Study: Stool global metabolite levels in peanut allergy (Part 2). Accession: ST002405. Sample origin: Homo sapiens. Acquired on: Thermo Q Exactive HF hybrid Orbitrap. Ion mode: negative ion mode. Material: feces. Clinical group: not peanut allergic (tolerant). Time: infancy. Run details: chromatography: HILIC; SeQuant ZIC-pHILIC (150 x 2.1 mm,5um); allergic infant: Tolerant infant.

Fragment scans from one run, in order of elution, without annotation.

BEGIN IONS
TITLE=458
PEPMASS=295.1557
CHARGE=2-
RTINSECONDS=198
295.1563 999
124.0759 941
257.1663 794
289.1564 532
120.0810 289
422.2463 158
466.2354 131
95.0366 107
245.1661 94
378.2552 91
253.1717 88
287.1406 60
164.0710 58
166.0865 50
97.0160 48
123.0682 48
96.0808 47
213.1030 45
94.0650 43
134.0966 40
109.0522 35
59.0126 34
243.1505 33
94.0286 32
297.1606 32
96.9591 31
138.0550 29
112.0393 28
END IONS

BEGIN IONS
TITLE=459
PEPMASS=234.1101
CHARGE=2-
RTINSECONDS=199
234.1103 999
96.9591 286
164.0712 134
147.0444 33
79.9563 25
86.0602 20
98.0601 17
91.0544 10
188.1005 10
78.9581 6
END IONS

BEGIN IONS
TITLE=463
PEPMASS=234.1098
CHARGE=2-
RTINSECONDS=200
234.1102 999
96.9592 283
164.0712 79
371.2599 43
147.0445 20
79.9564 19
86.0602 13
98.0602 13
327.1275 8
188.1012 6
91.0543 6
END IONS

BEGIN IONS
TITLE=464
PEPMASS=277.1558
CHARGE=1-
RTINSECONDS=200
277.1583 999
130.0865 90
129.1024 84
141.1027 82
164.0708 25
147.0442 23
91.0543 20
135.0445 15
146.0810 13
96.9589 12
216.1389 11
233.1647 11
122.0360 10
79.9561 10
136.0478 10
123.0395 9
END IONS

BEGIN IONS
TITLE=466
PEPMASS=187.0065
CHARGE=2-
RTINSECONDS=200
187.0068 999
107.0493 880
79.9563 261
80.9641 45
123.0442 13
106.0417 12
87.0440 11
END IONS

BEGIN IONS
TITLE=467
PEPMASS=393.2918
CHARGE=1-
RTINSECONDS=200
393.2927 999
END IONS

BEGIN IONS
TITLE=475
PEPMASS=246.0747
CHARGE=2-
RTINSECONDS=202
246.0752 999
96.9591 518
79.9564 68
395.1902 54
165.9787 32
237.1499 12
59.0127 11
262.1111 9
96.2351 6
156.0423 5
END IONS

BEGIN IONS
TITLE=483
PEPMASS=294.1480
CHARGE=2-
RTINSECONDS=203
124.0760 999
294.1479 853
120.0810 433
255.1507 400
123.0681 365
287.1412 298
253.1716 222
243.1508 175
289.1564 162
257.1666 158
232.6141 157
95.0368 99
97.0159 98
94.0648 69
122.0597 64
241.1342 62
96.0804 62
256.1550 59
138.0548 56
109.0518 55
166.0866 47
245.1649 39
108.0438 28
122.0960 27
272.1523 26
223.1230 26
59.0127 26
156.2107 25
END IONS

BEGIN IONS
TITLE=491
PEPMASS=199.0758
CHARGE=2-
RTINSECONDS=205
199.0755 999
93.0336 759
79.9563 491
318.1841 167
163.0759 138
319.1883 21
155.1074 19
95.0492 17
123.0443 15
197.0611 8
END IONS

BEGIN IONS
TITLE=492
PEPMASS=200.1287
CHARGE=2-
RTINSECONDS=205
130.0865 999
200.1288 710
93.0336 162
94.0369 132
156.1388 76
81.9521 54
79.9563 46
163.0755 22
116.0709 17
156.1028 13
86.0599 11
END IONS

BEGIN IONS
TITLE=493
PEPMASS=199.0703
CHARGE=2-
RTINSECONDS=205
93.0336 999
79.9564 653
163.0759 177
123.0444 22
95.0492 20
155.1072 19
197.0616 10
END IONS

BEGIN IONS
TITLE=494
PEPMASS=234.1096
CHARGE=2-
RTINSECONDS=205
234.1099 999
96.9592 291
371.2599 48
79.9563 15
164.0709 8
327.1262 8
END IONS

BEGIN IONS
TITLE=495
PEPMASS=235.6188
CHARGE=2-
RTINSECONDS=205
235.6192 999
96.9591 188
98.9550 27
79.9564 21
374.2785 9
330.1482 7
95.9512 6
97.9581 6
END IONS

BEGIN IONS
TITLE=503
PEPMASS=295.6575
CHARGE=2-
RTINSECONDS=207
295.6577 999
124.0759 690
257.1663 369
258.1695 357
289.1563 290
290.1594 269
120.0810 217
125.0794 175
423.2486 104
467.2392 94
95.0369 76
245.1662 62
379.2590 62
121.0845 57
246.1697 53
254.1745 53
94.0653 47
253.1718 44
123.0682 41
59.0127 40
164.0714 40
96.0808 39
97.0158 38
166.0868 34
134.0963 32
109.0520 31
422.2444 30
84.0441 28
END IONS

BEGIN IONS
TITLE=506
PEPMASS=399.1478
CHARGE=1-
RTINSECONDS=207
399.1489 999
79.9564 455
163.0759 61
243.0339 28
80.9641 26
319.1917 21
150.0681 20
149.0604 7
135.0812 7
END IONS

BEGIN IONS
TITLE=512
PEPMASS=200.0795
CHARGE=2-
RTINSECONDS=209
200.0802 999
130.0866 811
93.0336 402
94.0370 320
81.9521 167
79.9563 102
318.1831 64
163.0760 59
156.1386 58
320.1908 36
81.9603 23
156.1019 22
300.3789 11
193.0962 10
164.0791 10
83.5404 9
96.0520 9
96.2334 8
END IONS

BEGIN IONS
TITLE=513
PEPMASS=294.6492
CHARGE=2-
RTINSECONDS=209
124.0761 999
294.6505 474
257.1663 417
120.0810 350
289.1563 312
123.0682 236
287.1404 136
253.1709 132
255.1509 132
256.1541 118
95.0368 114
125.0793 101
243.1507 83
288.1436 82
254.1756 80
233.1167 73
245.1661 72
94.0650 61
244.1541 61
121.0840 59
96.0807 59
166.0866 58
97.0158 57
290.1606 43
122.0603 42
138.0551 41
164.0709 40
109.0519 39
END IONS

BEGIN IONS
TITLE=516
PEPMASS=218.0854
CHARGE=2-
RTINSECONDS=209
218.0856 999
148.0431 836
170.0818 649
126.0916 160
112.0758 90
174.0950 24
85.0649 22
69.0334 19
140.0710 18
98.0602 13
END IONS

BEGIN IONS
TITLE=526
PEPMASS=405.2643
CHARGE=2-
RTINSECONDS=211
405.2661 999
243.1710 12
285.1811 12
123.0801 10
315.1937 10
69.0333 7
387.2546 6
315.2538 6
130.0862 5
361.2750 5
END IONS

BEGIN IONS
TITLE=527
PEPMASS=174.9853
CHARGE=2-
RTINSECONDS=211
112.9847 999
68.9947 647
END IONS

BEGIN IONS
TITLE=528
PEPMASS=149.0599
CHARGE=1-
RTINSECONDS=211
149.0601 999
105.0700 326
119.0490 24
107.0486 11
91.0540 5
END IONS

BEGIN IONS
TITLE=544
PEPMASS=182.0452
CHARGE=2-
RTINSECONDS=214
138.0553 999
182.0455 651
108.0445 333
120.0446 33
92.0496 30
122.0238 10
END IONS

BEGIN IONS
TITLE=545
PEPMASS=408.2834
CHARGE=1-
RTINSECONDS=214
408.2847 999
69.0335 9
END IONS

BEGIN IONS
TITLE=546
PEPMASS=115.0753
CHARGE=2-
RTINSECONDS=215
115.0756 999
68.9947 926
69.9981 15
83.3312 10
77.9500 10
76.2487 10
END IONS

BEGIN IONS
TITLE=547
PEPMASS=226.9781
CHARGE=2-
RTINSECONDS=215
112.9847 999
68.9947 542
183.1387 149
209.1187 26
114.0552 19
97.9997 15
59.0127 14
END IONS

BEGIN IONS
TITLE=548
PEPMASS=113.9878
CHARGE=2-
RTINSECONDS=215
68.9947 999
69.9980 997
113.9881 108
END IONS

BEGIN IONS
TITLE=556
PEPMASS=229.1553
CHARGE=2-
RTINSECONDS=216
229.1561 999
185.1656 175
130.0865 70
116.0708 54
143.1186 8
115.0869 7
192.1080 7
END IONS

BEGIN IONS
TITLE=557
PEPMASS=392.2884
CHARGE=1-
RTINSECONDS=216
392.2897 999
272.1695 6
END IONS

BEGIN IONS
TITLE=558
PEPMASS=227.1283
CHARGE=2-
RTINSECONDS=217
112.9847 999
227.1269 729
68.9947 509
183.1386 351
114.0551 129
209.1178 57
97.9999 46
59.0127 38
82.0653 19
END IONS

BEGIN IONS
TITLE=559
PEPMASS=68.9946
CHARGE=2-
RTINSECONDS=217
68.9947 999
END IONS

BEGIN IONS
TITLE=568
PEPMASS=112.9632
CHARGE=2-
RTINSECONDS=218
68.9947 999
END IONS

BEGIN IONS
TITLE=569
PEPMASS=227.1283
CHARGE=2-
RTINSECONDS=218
112.9847 999
227.1310 632
68.9947 512
183.1382 303
114.0551 244
209.1173 46
59.0128 37
82.0652 37
98.0000 28
112.0755 18
96.0444 18
END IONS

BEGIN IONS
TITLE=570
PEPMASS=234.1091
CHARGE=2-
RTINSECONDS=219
234.1099 999
96.9591 318
79.9564 24
164.0706 9
END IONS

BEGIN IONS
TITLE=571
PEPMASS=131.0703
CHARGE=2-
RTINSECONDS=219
131.0706 999
85.0649 848
69.0335 60
68.9947 29
113.0598 15
129.0549 14
END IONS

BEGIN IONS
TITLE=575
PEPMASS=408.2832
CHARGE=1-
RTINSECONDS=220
408.2845 999
69.0332 7
END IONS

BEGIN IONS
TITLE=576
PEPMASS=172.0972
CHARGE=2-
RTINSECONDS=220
130.0865 999
172.0970 542
102.0550 160
116.0708 94
128.1075 51
88.0394 49
END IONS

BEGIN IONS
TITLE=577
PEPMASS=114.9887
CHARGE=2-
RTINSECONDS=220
68.9947 999
114.9889 70
69.9975 35
END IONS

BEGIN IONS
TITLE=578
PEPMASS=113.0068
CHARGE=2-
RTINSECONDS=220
68.9947 999
END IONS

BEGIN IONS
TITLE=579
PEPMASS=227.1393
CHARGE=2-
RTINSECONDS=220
227.1371 999
114.0551 436
183.1380 334
112.9846 138
68.9947 85
82.0651 70
59.0128 55
209.1176 43
97.9994 39
96.0440 38
112.0754 34
66.0335 31
155.8370 15
184.1183 12
107.8862 11
80.4646 9
77.9491 9
213.1097 8
121.7927 8
96.5944 8
83.9492 8
54.1317 8
68.9005 8
165.1275 8
135.5768 7
61.1004 7
112.5813 7
57.8239 7
END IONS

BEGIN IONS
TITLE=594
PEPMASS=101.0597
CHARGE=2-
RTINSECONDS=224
101.0599 999
56.9947 63
60.9918 35
83.4996 12
79.8834 12
96.2337 11
79.8679 11
91.6478 10
58.9387 9
86.3651 9
83.5565 8
80.0326 8
54.1294 8
76.4077 8
83.5059 8
51.2966 7
END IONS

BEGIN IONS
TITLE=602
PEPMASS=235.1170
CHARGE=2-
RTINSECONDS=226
235.1176 999
96.9591 177
220.1474 38
373.2761 19
79.9560 18
329.1418 16
88.0391 16
205.1218 6
END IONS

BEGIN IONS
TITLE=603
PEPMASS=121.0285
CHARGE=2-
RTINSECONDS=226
121.0287 999
93.0336 27
108.0201 21
92.0253 17
91.0175 6
107.8896 6
133.6710 5
END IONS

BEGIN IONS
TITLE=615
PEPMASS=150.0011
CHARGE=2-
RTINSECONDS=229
107.0368 999
150.0014 769
108.0445 89
134.0241 18
132.0447 17
118.0287 14
END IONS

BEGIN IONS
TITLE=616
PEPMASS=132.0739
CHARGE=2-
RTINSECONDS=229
132.0740 999
86.0682 699
85.0651 129
133.8547 29
121.7888 22
107.8861 21
58.9386 20
77.1133 19
77.0689 19
70.0369 19
88.0836 16
107.0457 16
64.4158 16
107.1090 14
114.0632 14
123.2849 13
54.1281 13
END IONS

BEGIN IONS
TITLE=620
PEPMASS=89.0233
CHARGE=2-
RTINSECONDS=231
89.0234 999
76.7185 20
107.8891 18
76.8245 17
80.1666 17
87.0073 16
76.7286 16
71.0127 16
84.0105 16
73.6226 15
80.1772 14
83.9071 14
73.4924 13
76.8015 13
58.9421 13
92.0865 12
54.0185 12
73.3669 12
56.9497 11
84.0257 11
101.5503 11
70.7009 11
END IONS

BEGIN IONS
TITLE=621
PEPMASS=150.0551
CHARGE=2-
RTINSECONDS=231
150.0554 999
107.0367 445
108.0445 40
132.0448 6
134.0242 5
118.0291 5
END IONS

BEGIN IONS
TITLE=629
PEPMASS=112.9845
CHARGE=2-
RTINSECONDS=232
68.9947 999
112.9847 54
END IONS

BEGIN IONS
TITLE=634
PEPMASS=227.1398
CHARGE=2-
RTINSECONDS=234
227.1420 999
114.0552 398
183.1375 132
82.0652 60
112.0756 27
209.1179 27
84.0749 17
66.0337 16
76.9186 16
84.0689 14
59.0127 14
156.1353 12
184.4642 12
96.0442 12
80.3746 12
133.8605 12
184.4846 12
84.1159 11
73.6809 11
84.0504 10
88.0301 10
80.4187 9
80.3802 9
88.0238 9
76.8754 9
84.0808 9
70.6432 9
80.4139 9
END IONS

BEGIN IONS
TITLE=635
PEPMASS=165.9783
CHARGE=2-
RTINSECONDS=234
165.9786 999
134.0062 192
57.9746 108
148.0479 78
79.9563 46
102.0341 23
120.0527 15
72.9921 9
63.9434 7
END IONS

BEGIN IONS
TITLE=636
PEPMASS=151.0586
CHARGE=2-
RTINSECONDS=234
151.0590 999
108.0401 335
107.0368 113
109.0480 33
107.0488 23
136.0159 20
155.9463 6
133.0478 6
END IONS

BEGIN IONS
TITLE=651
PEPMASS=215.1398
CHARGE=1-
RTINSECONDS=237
215.1403 999
171.1498 203
116.0709 96
133.9430 10
133.9532 10
107.8873 8
79.9564 7
77.9487 7
159.0770 6
END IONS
